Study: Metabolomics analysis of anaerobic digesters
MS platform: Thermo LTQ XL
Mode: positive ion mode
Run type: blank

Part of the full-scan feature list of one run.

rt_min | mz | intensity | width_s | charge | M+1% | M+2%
23.10 | 411.322 | 9.6e3 | 19 | - | - | -
23.10 | 503.333 | 7.8e3 | 8 | - | - | -
23.10 | 193.142 | 6.7e3 | 13 | - | - | -
23.11 | 655.381 | 1.0e4 | 7 | - | - | -
23.11 | 247.209 | 6.8e3 | 8 | - | - | -
23.13 | 455.348 | 1.2e4 | 40 | - | - | -
23.13 | 158.985 | 1.1e4 | 20 | - | - | -
23.13 | 182.031 | 1.1e4 | 12 | - | - | -
23.13 | 274.237 | 8.7e3 | 6 | - | - | -
23.13 | 194.577 | 6.5e3 | 32 | - | - | -
23.13 | 415.282 | 5.6e3 | 9 | - | - | -
23.14 | 165.109 | 3.1e5 | 13 | - | - | -
23.14 | 325.073 | 5.7e4 | 48 | - | - | -
23.14 | 449.216 | 3.8e4 | 14 | - | - | -
23.14 | 153.090 | 2.4e4 | 15 | - | - | -
23.14 | 459.993 | 1.3e4 | 39 | - | - | -
23.14 | 222.152 | 1.1e4 | 12 | - | - | -
23.14 | 237.969 | 8.8e3 | 8 | - | - | -
23.14 | 590.425 | 8.4e3 | 33 | - | - | -
23.14 | 330.337 | 8.0e3 | 16 | - | - | -
23.14 | 286.254 | 7.9e3 | 106 | - | - | -
23.14 | 77.004 | 6.5e3 | 13 | - | - | -
23.14 | 243.287 | 5.1e3 | 8 | - | - | -
23.16 | 345.170 | 4.3e4 | 14 | - | - | -
23.16 | 286.121 | 3.8e4 | 12 | - | - | -
23.16 | 104.107 | 1.4e4 | 26 | - | - | -
23.16 | 146.099 | 1.4e4 | 9 | - | - | -
23.16 | 260.044 | 1.2e4 | 32 | - | - | -
23.16 | 310.092 | 1.0e4 | 11 | - | - | -
23.16 | 155.087 | 8.6e3 | 18 | - | - | -
23.16 | 266.157 | 7.8e3 | 9 | - | - | -
23.17 | 101.071 | 1.2e5 | 260 | - | - | -
23.17 | 268.103 | 2.8e4 | 39 | - | - | -
23.17 | 346.163 | 2.1e4 | 13 | - | - | -
23.17 | 242.087 | 1.5e4 | 62 | - | - | -
23.17 | 158.912 | 1.3e4 | 26 | - | - | -
23.17 | 193.142 | 5.0e3 | 9 | - | - | -
23.19 | 117.113 | 4.8e4 | 13 | - | - | -
23.19 | 66.149 | 9.8e3 | 41 | - | - | -
23.20 | 165.109 | 3.0e5 | 7 | 1 | 7 | -
23.20 | 118.086 | 2.7e5 | 14 | - | - | -
23.20 | 176.139 | 1.6e5 | 23 | 1 | 7 | -
23.20 | 174.886 | 4.0e4 | 27 | - | - | -
23.20 | 281.189 | 2.8e4 | 13 | - | - | -
23.20 | 263.178 | 2.8e4 | 14 | - | - | -
23.20 | 568.332 | 8.9e3 | 41 | - | - | -
23.20 | 214.084 | 8.5e3 | 16 | - | - | -
23.20 | 153.957 | 7.0e3 | 10 | - | - | -
23.20 | 96.922 | 6.3e3 | 8 | - | - | -
23.22 | 194.117 | 2.5e4 | 22 | - | - | -
23.25 | 268.097 | 3.3e4 | 13 | - | - | -
23.25 | 146.094 | 1.9e4 | 16 | - | - | -
23.25 | 274.274 | 1.3e4 | 16 | - | - | -
23.25 | 144.982 | 8.6e3 | 15 | - | - | -
23.25 | 234.917 | 7.8e3 | 8 | - | - | -
23.25 | 419.277 | 7.1e3 | 8 | - | - | -
23.25 | 105.042 | 6.1e3 | 6 | - | - | -
23.26 | 286.107 | 3.5e4 | 24 | - | - | -
23.26 | 286.121 | 3.0e4 | 15 | - | - | -
23.26 | 288.117 | 2.7e4 | 30 | - | - | -
23.26 | 79.990 | 1.0e4 | 4 | - | - | -
23.26 | 286.134 | 9.1e3 | 6 | - | - | -
23.26 | 164.125 | 8.5e3 | 22 | - | - | -
23.26 | 59.062 | 8.5e3 | 7 | - | - | -
23.26 | 59.047 | 8.3e3 | 44 | - | - | -
23.26 | 286.093 | 8.0e3 | 18 | - | - | -
23.26 | 328.321 | 7.2e3 | 6 | - | - | -
23.26 | 60.044 | 5.9e3 | 6 | - | - | -
23.26 | 193.143 | 5.4e3 | 5 | - | - | -
23.28 | 178.125 | 3.5e4 | 39 | - | - | -
23.28 | 165.107 | 1.9e4 | 15 | - | - | -
23.28 | 114.091 | 1.5e4 | 56 | - | - | -
23.28 | 222.163 | 1.3e4 | 28 | - | - | -
23.28 | 400.000 | 8.7e3 | 21 | - | - | -
23.28 | 176.884 | 7.6e3 | 14 | - | - | -
23.28 | 82.970 | 6.8e3 | 18 | - | - | -
23.29 | 120.966 | 4.2e4 | 92 | - | - | -
23.29 | 286.099 | 1.8e4 | 31 | - | - | -
23.29 | 289.113 | 1.5e4 | 17 | - | - | -
23.29 | 378.321 | 8.4e3 | 25 | - | - | -
23.29 | 278.955 | 6.8e3 | 12 | - | - | -
23.31 | 480.280 | 8.3e3 | 11 | - | - | -
23.32 | 345.134 | 3.1e5 | 4 | 1 | 8 | -
23.32 | 287.081 | 1.4e5 | 4 | - | - | -
23.32 | 277.104 | 7.8e4 | 4 | - | - | -
23.32 | 233.078 | 6.3e4 | 5 | - | - | -
23.32 | 158.153 | 4.5e4 | 4 | - | - | -
23.32 | 195.122 | 3.5e4 | 5 | - | - | -
23.32 | 217.105 | 2.9e4 | 4 | - | - | -
23.32 | 261.131 | 2.9e4 | 4 | - | - | -
23.32 | 239.149 | 2.0e4 | 4 | - | - | -
23.32 | 321.131 | 2.0e4 | 4 | - | - | -
23.32 | 151.096 | 1.5e4 | 17 | - | - | -
23.32 | 306.264 | 1.0e4 | 95 | - | - | -
23.34 | 365.157 | 1.2e4 | 16 | - | - | -
23.34 | 95.024 | 8.6e3 | 11 | - | - | -
23.34 | 362.026 | 8.4e3 | 5 | - | - | -
23.34 | 167.110 | 7.7e3 | 20 | - | - | -
23.34 | 237.979 | 7.4e3 | 16 | - | - | -
23.35 | 268.083 | 7.6e3 | 8 | - | - | -
